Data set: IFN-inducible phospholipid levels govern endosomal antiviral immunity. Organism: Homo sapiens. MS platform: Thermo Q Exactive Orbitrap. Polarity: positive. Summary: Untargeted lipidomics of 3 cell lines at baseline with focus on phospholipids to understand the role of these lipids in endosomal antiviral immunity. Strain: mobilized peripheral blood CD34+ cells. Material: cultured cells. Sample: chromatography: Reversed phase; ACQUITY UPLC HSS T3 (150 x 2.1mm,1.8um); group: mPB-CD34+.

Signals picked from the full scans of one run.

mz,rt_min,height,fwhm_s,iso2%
439.3783,9.18,2.4e4,5,-
140.1264,9.18,9.1e3,19,-
178.0034,9.18,8.0e3,9,-
186.1684,9.18,7.8e3,11,-
351.0016,9.19,2.7e4,125,-
314.2846,9.19,1.8e4,5,-
812.5419,9.19,1.2e4,12,-
597.0102,9.19,1.2e4,20,-
726.5039,9.19,1.1e4,6,-
281.2475,9.19,9.8e3,7,-
267.2318,9.19,9.6e3,21,-
160.0066,9.19,9.3e3,14,-
174.9569,9.19,9.1e3,9,-
238.0103,9.21,9.1e3,11,-
162.9071,9.21,8.0e3,5,-
153.0908,9.21,7.8e3,9,-
199.0255,9.21,7.4e3,5,-
754.5382,9.22,5.2e4,6,-
216.0531,9.24,1.7e4,149,-
788.5435,9.24,2.4e4,13,-
655.5662,9.24,2.1e4,4,-
937.5771,9.24,1.8e4,4,-
156.0332,9.24,1.4e4,95,-
206.9698,9.24,1.0e4,36,-
163.0755,9.24,7.2e3,8,-
158.0118,9.27,2.2e4,140,-
752.5200,9.27,1.5e4,9,-
183.0617,9.27,1.3e4,97,-
159.0693,9.27,1.2e4,88,-
141.9834,9.27,8.1e4,156,-
730.5382,9.27,7.3e4,9,13
882.6068,9.27,4.6e4,4,-
605.5504,9.27,4.3e4,5,-
340.3939,9.27,4.3e4,53,-
887.5610,9.27,3.0e4,4,-
220.0336,9.27,2.1e4,118,-
689.5594,9.27,1.9e4,5,-
180.9786,9.27,1.8e4,92,-
141.1025,9.27,1.3e4,136,-
237.1374,9.27,1.3e4,67,-
222.0651,9.27,1.1e4,56,-
129.1298,9.27,9.6e3,18,-
231.0753,9.27,9.3e3,7,-
139.0503,9.27,8.8e3,5,-
802.5365,9.30,2.2e4,6,-
204.9541,9.30,2.2e4,90,-
262.1502,9.30,1.2e4,86,-
156.0788,9.30,1.1e4,5,-
142.9913,9.30,1.0e4,49,-
469.3292,9.30,1.0e5,12,-
780.5538,9.30,9.6e4,9,-
658.5263,9.30,3.9e4,8,-
220.0278,9.30,3.1e4,154,-
663.4806,9.30,2.1e4,6,-
838.5594,9.30,1.3e4,19,-
217.0500,9.30,9.6e3,30,-
534.4521,9.33,4.6e4,13,-
183.1940,9.33,1.2e4,13,-
176.1396,9.33,7.5e3,10,-
548.4678,9.33,4.4e4,14,-
830.5691,9.33,1.9e4,6,-
341.3974,9.33,1.3e4,26,-
197.1939,9.33,9.8e3,7,-
778.5352,9.36,1.8e4,16,-
183.1790,9.36,9.8e3,7,-
371.1628,9.36,9.1e3,11,-
756.5538,9.36,8.3e4,14,14
553.3900,9.36,4.1e4,5,-
632.5283,9.36,3.9e4,3,-
485.4317,9.36,3.7e4,4,-
260.1535,9.36,3.4e4,119,-
618.5130,9.36,2.8e4,5,-
203.0878,9.36,2.3e4,111,-
244.0607,9.36,1.7e4,107,-
466.9107,9.36,1.4e4,103,-
218.0456,9.36,1.2e4,47,-
155.1750,9.36,1.1e4,36,-
178.0034,9.36,8.4e3,7,-
200.0959,9.38,8.6e4,131,-
427.3785,9.38,6.7e4,5,-
155.1478,9.38,4.7e4,42,-
449.3562,9.38,2.4e4,9,-
155.9954,9.38,2.3e4,130,-
444.4048,9.38,1.9e4,4,-
286.9705,9.38,9.9e3,13,-
282.0975,9.38,9.5e3,10,-
564.4295,9.39,8.8e4,4,-
219.0654,9.39,5.9e4,149,-
161.0144,9.39,4.5e4,157,-
569.3849,9.39,4.4e4,4,-
1210.8133,9.39,3.8e4,4,-
828.5510,9.39,2.5e4,7,-
738.5069,9.39,1.9e4,5,-
227.2008,9.39,1.2e4,449,-
218.0324,9.41,8.1e4,150,-
605.4562,9.41,3.5e4,4,-
814.5575,9.41,1.3e4,9,-
157.0537,9.41,1.0e4,50,-
185.2014,9.41,9.6e3,16,-
335.8806,9.41,8.9e3,23,-
369.3517,9.42,2.2e4,5,-
263.0665,9.42,1.4e4,65,-
236.0122,9.42,1.3e4,65,-
215.0101,9.42,1.2e4,80,-
734.4356,9.42,1.2e4,9,-
253.2162,9.42,9.8e3,14,-
134.1443,9.42,9.8e3,10,-
267.2319,9.42,9.8e3,18,-
387.1805,9.42,9.1e3,7,-
218.0701,9.44,7.3e4,140,-
289.9318,9.44,1.4e4,62,-
250.9032,9.44,1.4e4,68,-
249.2673,9.44,1.2e4,5,-
175.9548,9.44,9.9e3,46,-
169.1338,9.44,9.0e3,9,-
516.4265,9.45,6.9e4,5,-
521.3818,9.45,1.9e4,4,-
155.1648,9.45,1.2e4,29,-
141.1477,9.45,1.1e4,14,-
362.8998,9.45,9.3e3,14,-
127.1250,9.47,3.6e4,10,-
764.5198,9.47,3.0e4,7,-
249.2431,9.47,1.2e4,7,-
186.1490,9.47,1.2e4,324,-
244.1910,9.47,1.1e4,33,-
142.9913,9.47,1.0e4,22,-
186.1684,9.47,9.6e3,21,-
141.1565,9.47,8.8e3,5,-
242.2481,9.47,8.5e3,6,-
141.1329,9.48,3.7e4,104,-
425.3627,9.48,1.2e4,7,-
272.2585,9.48,1.0e4,14,-
178.1227,9.48,9.0e3,9,-
810.5315,9.50,7.3e4,5,27
461.3625,9.50,5.5e4,11,-
728.5198,9.50,4.0e4,5,-
741.5299,9.50,2.9e4,5,-
528.4990,9.50,2.4e4,6,-
184.0733,9.50,2.3e4,5,-
677.4963,9.50,1.9e4,14,-
141.0917,9.50,1.5e4,34,-
519.4164,9.50,1.3e4,7,-
241.0111,9.50,1.1e4,61,-
238.0105,9.50,9.7e3,7,-
132.0963,9.50,9.0e3,11,-
260.0810,9.50,8.9e3,15,-
413.2665,9.50,8.2e3,14,-
672.5415,9.51,4.4e4,12,-
644.9322,9.51,1.5e4,65,-
199.0756,9.51,1.5e4,95,-
483.3448,9.51,1.3e4,7,-
168.1578,9.51,9.2e3,19,-
455.4096,9.54,4.2e4,5,-
477.3917,9.54,4.1e4,6,-
258.1381,9.54,1.5e4,121,-
165.9256,9.54,1.1e4,7,-
393.2978,9.54,9.2e3,6,-
218.0101,9.56,9.4e4,155,-
217.1113,9.56,5.7e4,136,-
219.1269,9.56,5.5e4,142,-
155.1490,9.56,4.6e4,19,-
790.5611,9.56,4.0e4,14,-
202.0925,9.56,4.0e4,112,-
198.0803,9.56,3.8e4,133,-
433.0047,9.56,3.7e4,120,-
496.9002,9.56,1.4e4,74,-
270.0020,9.56,1.1e4,12,-
357.1472,9.56,9.8e3,7,-
222.0148,9.56,9.6e3,18,-
158.1177,9.56,8.6e3,6,-
200.0345,9.57,4.1e4,137,-
203.0340,9.57,2.2e4,141,-
840.5167,9.57,1.4e4,7,-
279.1231,9.57,1.2e4,9,-
840.5744,9.57,1.2e4,16,-
237.1373,9.57,1.1e4,11,-
152.1072,9.57,9.9e3,44,-
188.1435,9.57,7.9e3,7,-
164.1283,9.57,7.3e3,5,-
175.0643,9.59,2.7e4,135,-
157.0536,9.59,1.3e4,21,-
183.1942,9.59,1.1e4,12,-
832.5826,9.60,3.9e4,14,-
203.0088,9.60,1.6e4,151,-
155.1335,9.60,1.6e4,26,-
502.4469,9.60,1.6e4,4,-
614.9432,9.60,9.8e3,12,-
507.4023,9.62,3.9e4,4,-
839.5132,9.62,2.6e4,9,-
791.5648,9.62,1.9e4,14,-
197.0221,9.62,1.7e4,147,-
285.2425,9.62,1.3e4,5,-
858.6007,9.63,8.4e4,5,-
889.5284,9.63,3.5e4,6,-
658.5257,9.63,2.4e4,7,-
467.4097,9.63,2.3e4,5,-
365.1055,9.63,2.3e4,105,-
716.4257,9.63,1.0e4,5,-
437.4104,9.63,9.5e3,6,-
727.5720,9.65,3.3e4,4,-
690.5070,9.65,2.6e4,7,-
286.2378,9.65,1.1e4,9,-
328.1860,9.65,9.2e3,12,-
865.5287,9.65,4.9e4,8,-
132.1330,9.65,2.4e4,5,-
260.0066,9.65,1.3e4,97,-
165.9655,9.65,9.8e3,9,-
820.5240,9.65,8.9e3,3,-
915.5443,9.68,4.6e4,5,-
790.5312,9.68,2.5e4,9,-
277.1690,9.68,1.6e4,135,-
140.9915,9.68,1.1e4,22,-
168.1577,9.68,1.0e4,11,-
475.3780,9.68,1.0e4,5,-
186.9955,9.71,9.9e4,165,-
834.6004,9.71,9.8e4,14,-
202.9694,9.71,7.1e4,156,-
762.5034,9.71,5.6e4,4,-
469.4252,9.71,2.9e4,12,-
244.9541,9.71,2.4e4,121,-
717.5904,9.71,2.2e4,3,-
720.5538,9.71,2.0e4,7,-
235.2283,9.71,1.9e4,7,-
466.9105,9.71,1.4e4,16,-
266.1730,9.71,1.3e4,92,-
154.1230,9.71,1.3e4,24,-
198.1984,9.71,1.2e4,82,-
134.1450,9.71,1.1e4,15,-
216.9814,9.71,1.0e4,74,-
399.3263,9.71,9.7e3,15,-
141.1479,9.71,9.1e3,7,-
691.5115,9.71,5.5e4,7,-
891.5443,9.71,3.6e4,9,-
856.5827,9.71,2.5e4,13,-
738.5041,9.71,2.5e4,5,-
491.4071,9.71,2.2e4,12,-
612.9845,9.71,1.8e4,110,-
716.5224,9.74,8.7e4,7,13
129.1298,9.74,1.3e4,21,-
177.9783,9.74,1.1e4,14,-
183.1789,9.74,1.1e4,5,-
150.1278,9.74,9.9e3,36,-
1194.8182,9.76,9.1e4,4,32
1235.8438,9.76,3.5e4,4,-
811.5052,9.76,2.0e4,4,-
884.6154,9.76,1.7e4,5,-
155.1480,9.77,5.6e4,53,-
746.5696,9.77,5.2e4,7,-
132.1332,9.77,3.0e4,16,-
158.0122,9.77,2.0e4,21,-
234.9174,9.77,1.8e4,128,-
183.1759,9.77,1.5e4,217,-
132.1450,9.77,1.4e4,25,-
791.5646,9.77,1.3e4,11,-
127.1294,9.77,1.2e4,19,-
156.0788,9.77,1.2e4,28,-
286.9704,9.77,1.1e4,13,-
313.1434,9.77,1.1e4,7,-
764.5189,9.79,5.3e4,7,-
260.9278,9.79,2.3e4,144,-
814.5331,9.79,2.2e4,7,-
414.4305,9.79,2.1e4,10,-
786.5009,9.79,1.8e4,6,-
217.0500,9.79,1.1e4,12,-
384.3342,9.79,1.0e4,25,-
241.0109,9.79,8.3e3,4,-
662.5002,9.80,2.1e4,5,-
127.1182,9.80,1.9e4,16,-
155.1751,9.80,1.2e4,19,-
156.0421,9.80,1.2e4,7,-
231.0389,9.80,1.1e4,21,-
272.2585,9.80,1.0e4,12,-
169.1640,9.82,1.8e4,28,-
199.9565,9.82,1.2e4,18,-
236.0122,9.82,1.1e4,11,-
141.1478,9.82,1.1e4,13,-
153.0906,9.82,1.0e4,15,-
134.1443,9.82,1.0e4,9,-
174.1279,9.82,9.7e3,7,-
163.9685,9.83,2.2e4,121,-
184.0030,9.83,1.0e4,11,-
818.5688,9.83,9.0e3,4,-
544.4575,9.85,5.7e4,5,-
368.3889,9.85,4.0e4,5,-
217.0119,9.85,3.2e4,142,-
748.5278,9.85,2.8e4,4,-
546.4879,9.85,1.1e4,7,-
772.5849,9.86,3.5e4,8,-
203.9714,9.86,1.8e4,124,-
237.1373,9.86,1.3e4,7,-
200.2010,9.86,1.0e4,11,-
534.4525,9.86,1.0e4,9,-
700.5721,9.88,8.9e4,10,-
860.6154,9.88,3.3e4,12,-
754.5383,9.88,2.2e4,3,-
614.4115,9.88,1.1e4,10,-
211.0125,9.88,1.0e4,12,-
142.9912,9.88,9.9e3,7,-
165.9256,9.88,9.0e3,7,-
792.5535,9.89,9.7e4,9,-
731.6062,9.89,8.1e4,6,-
705.5275,9.89,3.6e4,12,-
886.6311,9.89,1.9e4,5,-
753.5884,9.89,1.7e4,3,-
718.5741,9.89,1.6e4,6,-
774.5409,9.89,1.2e4,5,-
267.2319,9.89,9.2e3,14,-
768.5895,9.91,5.2e4,7,-
841.5278,9.91,3.0e4,7,-
169.1771,9.91,2.0e4,18,-
279.1845,9.91,1.7e4,139,-
278.1276,9.91,1.4e4,86,-
197.1939,9.91,1.3e4,28,-
783.6119,9.91,1.0e4,6,-
220.0026,9.92,2.0e4,140,-
632.5090,9.92,1.4e4,9,-
168.1577,9.92,1.0e4,21,-
794.6052,9.94,7.2e4,7,-
858.5975,9.94,5.0e4,10,-
556.5301,9.94,2.1e4,7,-
816.5867,9.94,1.8e4,4,-
853.4747,9.94,1.5e4,3,-
310.3104,9.94,1.4e4,14,-
387.1804,9.94,1.1e4,16,-
772.5245,9.95,6.4e4,5,-
692.5220,9.95,4.3e4,5,-
744.5887,9.95,2.2e4,6,-
794.5086,9.95,1.6e4,3,-
840.5239,9.95,1.3e4,3,-
548.5160,9.95,1.2e4,7,-
798.5403,9.97,3.4e4,7,-
127.1251,9.97,2.8e4,16,-
818.6376,9.97,2.5e4,6,-
952.5212,9.97,1.9e4,6,-
129.1298,9.97,1.2e4,24,-
184.0734,9.98,2.7e4,11,-
143.1180,9.98,1.1e4,30,-
152.1071,9.98,1.0e4,17,-
740.5199,10.00,8.2e4,5,-
893.5595,10.00,7.3e4,7,-
776.5583,10.00,4.2e4,10,-
816.5511,10.00,4.1e4,10,-
535.4334,10.00,3.8e4,4,-
824.5568,10.00,3.0e4,5,-
530.4780,10.00,2.7e4,6,-
844.6529,10.00,2.4e4,6,-
236.0425,10.00,1.5e4,132,-
270.0020,10.00,1.3e4,30,-
700.5277,10.00,1.3e4,3,-
399.3260,10.00,1.2e4,6,-
241.1225,10.00,1.1e4,7,-
208.2101,10.00,1.0e4,9,-
832.5824,10.00,8.2e4,6,-
483.4409,10.00,5.3e4,5,-
505.4227,10.00,4.0e4,7,-
495.4406,10.00,3.0e4,5,-
917.5595,10.00,2.0e4,5,-
244.1910,10.00,1.1e4,14,-
155.1478,10.03,5.0e4,18,-
603.5336,10.03,1.8e4,6,-
180.0453,10.03,1.7e4,142,-
500.4672,10.03,1.6e4,7,-
155.1335,10.03,1.4e4,7,-
218.9434,10.03,6.1e4,158,-
538.5194,10.03,5.2e4,5,-
547.4005,10.03,5.0e4,6,-
788.5175,10.03,4.1e4,7,-
862.6316,10.03,4.0e4,9,-
169.1624,10.03,2.3e4,72,-
276.9020,10.03,2.0e4,107,-
235.2283,10.03,1.5e4,9,-
278.1276,10.03,1.1e4,5,-
812.5165,10.06,8.4e4,4,13
237.0410,10.06,4.6e4,146,-
536.1655,10.06,4.1e4,4,30
897.4945,10.06,2.9e4,4,-
556.4941,10.06,2.5e4,6,-
627.5339,10.06,1.6e4,4,-
806.5074,10.06,1.6e4,4,-
156.0787,10.06,1.5e4,7,-
235.2503,10.06,1.4e4,12,-
873.4958,10.06,1.3e4,4,-
755.6145,10.06,3.3e4,5,-
888.6475,10.06,2.1e4,9,-
634.5771,10.06,1.9e4,13,-
835.6023,10.06,1.5e4,9,-
748.5844,10.06,1.3e4,9,-
561.4483,10.08,2.3e4,6,-
521.4568,10.08,1.5e4,4,-
141.1477,10.08,1.3e4,11,-
222.0147,10.08,1.1e4,14,-
285.9757,10.08,1.0e4,10,-
738.5431,10.09,3.2e4,6,-
809.6505,10.09,2.1e4,7,-
820.5840,10.09,1.9e4,7,-
181.9790,10.09,1.1e4,14,-
774.6001,10.11,3.3e4,10,-
660.5923,10.11,1.5e4,12,-
175.9548,10.11,1.0e4,11,-
298.2378,10.11,9.9e3,8,-
